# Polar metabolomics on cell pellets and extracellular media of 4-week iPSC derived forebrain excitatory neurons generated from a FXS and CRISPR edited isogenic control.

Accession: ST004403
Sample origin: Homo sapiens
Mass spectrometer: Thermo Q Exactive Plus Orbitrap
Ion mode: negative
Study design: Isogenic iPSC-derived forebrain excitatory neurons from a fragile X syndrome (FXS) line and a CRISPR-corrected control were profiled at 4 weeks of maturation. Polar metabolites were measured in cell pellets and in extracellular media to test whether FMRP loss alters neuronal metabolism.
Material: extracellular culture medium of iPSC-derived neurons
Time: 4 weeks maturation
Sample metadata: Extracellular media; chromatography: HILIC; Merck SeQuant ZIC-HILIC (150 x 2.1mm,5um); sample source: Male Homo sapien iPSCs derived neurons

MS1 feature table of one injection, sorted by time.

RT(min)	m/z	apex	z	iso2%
7.40	233.924	2.6e5	-	-
7.40	223.074	2.5e5	-	-
7.40	244.084	2.5e5	-	-
7.40	258.100	2.3e5	-	-
7.40	126.030	2.3e5	-	-
7.40	158.054	2.3e5	-	-
7.40	227.069	2.3e5	-	-
7.40	220.083	2.2e5	-	-
7.40	282.111	1.9e5	-	-
7.40	264.101	1.9e5	-	-
7.40	231.088	1.9e5	1	-
7.40	215.068	1.8e5	-	-
7.40	268.096	1.7e5	-	-
7.40	350.050	1.6e5	-	-
7.40	268.902	1.6e5	-	-
7.40	221.068	1.6e5	-	-
7.40	257.080	1.6e5	-	-
7.40	229.049	1.6e5	-	-
7.40	226.109	1.5e5	-	-
7.40	225.054	1.5e5	-	-
7.40	195.051	1.5e5	-	-
7.40	243.065	1.5e5	-	-
7.40	256.095	1.5e5	-	-
7.40	310.107	1.4e5	-	-
7.40	72.992	1.4e5	-	-
7.40	254.105	1.4e5	-	-
7.40	210.842	1.3e5	-	-
7.40	280.096	1.3e5	-	-
7.40	226.085	1.3e5	-	-
7.40	229.073	1.3e5	-	-
7.40	239.069	1.3e5	-	-
7.40	252.066	1.2e5	-	-
7.40	236.094	1.2e5	-	-
7.40	308.127	1.2e5	-	-
7.40	298.106	1.2e5	-	-
7.40	238.073	1.1e5	-	-
7.40	280.132	1.1e5	-	-
7.40	252.089	1.1e5	-	-
7.40	265.085	1.0e5	-	-
7.40	265.121	1.0e5	-	-
7.40	271.132	1.0e5	-	-
7.40	279.100	9.9e4	-	-
7.40	270.100	9.8e4	-	-
7.40	262.094	9.7e4	-	-
7.40	260.115	9.5e4	-	-
7.40	273.111	1.1e5	-	-
7.42	179.056	5.8e5	-	-
7.42	146.866	3.4e5	-	-
7.42	219.052	2.7e5	-	-
7.42	257.925	2.1e5	-	-
7.42	206.072	2.0e5	-	-
7.42	346.891	2.0e5	-	-
7.42	248.054	1.5e5	-	-
7.42	307.984	1.5e5	-	-
7.42	267.035	1.3e5	-	-
7.42	370.869	1.2e5	-	-
7.42	117.055	1.1e5	-	-
7.43	292.892	1.8e5	-	-
7.45	246.057	4.2e5	-	-
7.45	144.869	3.7e5	-	-
7.45	252.942	2.7e5	-	-
7.45	169.097	2.7e5	-	-
7.45	364.889	2.6e5	-	-
7.45	197.957	2.5e5	-	-
7.45	268.801	2.0e5	-	-
7.45	234.921	1.7e5	-	-
7.45	379.083	1.5e5	-	-
7.45	371.137	1.4e5	-	-
7.45	366.886	1.3e5	-	-
7.45	251.945	1.1e5	-	-
7.45	346.879	9.9e4	-	-
7.45	215.009	9.5e4	-	-
7.45	309.980	9.5e4	-	-
7.45	335.902	9.4e4	-	-
7.45	348.888	8.7e4	-	-
7.45	310.902	2.4e5	1	9
7.47	158.081	7.5e5	-	-
7.47	363.023	5.6e5	1	6
7.47	258.921	5.6e5	-	-
7.47	162.842	5.3e5	-	-
7.47	164.839	4.5e5	-	-
7.47	192.066	3.8e5	-	-
7.47	117.018	3.8e5	-	-
7.47	144.066	3.5e5	-	-
7.47	287.912	3.2e5	-	-
7.47	116.034	3.1e5	-	-
7.47	119.034	2.6e5	-	-
7.47	134.882	2.3e5	-	-
7.47	163.039	2.3e5	-	-
7.47	102.018	2.2e5	-	-
7.47	105.018	2.2e5	-	-
7.47	88.003	2.1e5	-	-
7.47	270.798	1.7e5	-	-
7.47	362.027	1.5e5	-	-
7.47	295.050	1.5e5	-	-
7.47	389.020	1.4e5	-	-
7.47	254.939	1.3e5	-	-
7.47	441.000	1.2e5	-	-
7.47	134.048	1.2e5	-	-
7.47	266.804	1.1e5	-	-
